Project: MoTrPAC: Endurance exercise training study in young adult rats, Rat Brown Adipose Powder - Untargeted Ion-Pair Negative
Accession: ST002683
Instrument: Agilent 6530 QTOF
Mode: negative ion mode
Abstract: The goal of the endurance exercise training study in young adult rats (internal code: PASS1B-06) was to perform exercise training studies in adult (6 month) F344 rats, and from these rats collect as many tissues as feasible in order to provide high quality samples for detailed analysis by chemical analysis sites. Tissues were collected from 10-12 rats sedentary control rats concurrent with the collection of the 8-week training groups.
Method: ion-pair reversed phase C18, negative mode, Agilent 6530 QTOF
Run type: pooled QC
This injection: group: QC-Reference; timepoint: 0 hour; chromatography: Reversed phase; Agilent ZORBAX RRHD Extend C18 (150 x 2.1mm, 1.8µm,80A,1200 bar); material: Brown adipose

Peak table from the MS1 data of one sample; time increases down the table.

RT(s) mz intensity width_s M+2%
345 511.028 6.9e3 5 -
345 481.954 6.4e3 6 38
345 586.097 5.3e3 5 -
345 399.027 5.1e3 7 -
345 475.009 5.0e3 6 -
345 380.030 4.2e3 6 -
345 464.032 4.0e3 6 -
345 533.186 3.9e3 4 -
345 303.953 3.7e3 8 -
345 493.017 3.6e3 5 -
345 521.047 3.6e3 6 -
345 436.944 3.4e3 6 -
345 349.012 3.2e3 5 -
345 554.984 2.9e3 7 -
345 589.106 2.9e3 4 -
345 445.976 2.9e3 8 -
345 434.990 2.7e3 6 -
345 330.998 2.5e3 7 -
345 597.032 2.4e3 5 -
345 510.970 2.3e3 5 -
345 557.990 2.2e3 6 -
345 466.030 2.2e3 6 -
345 481.030 2.1e3 4 -
345 509.958 2.0e3 6 -
345 563.956 2.0e3 7 -
345 639.020 1.9e3 5 -
345 615.003 1.9e3 4 -
345 636.987 1.8e3 7 -
346 302.066 5.8e3 5 -
346 115.921 4.4e3 23 -
346 557.013 3.1e3 7 -
346 497.983 2.4e3 64 -
346 563.033 2.0e3 7 -
348 533.953 2.1e3 19 -
348 305.023 2.0e3 14 -
349 531.915 1.9e3 7 -
350 251.974 4.7e3 53 -
350 306.083 2.4e3 5 -
350 325.905 1.8e3 5 -
351 117.930 4.3e3 5 -
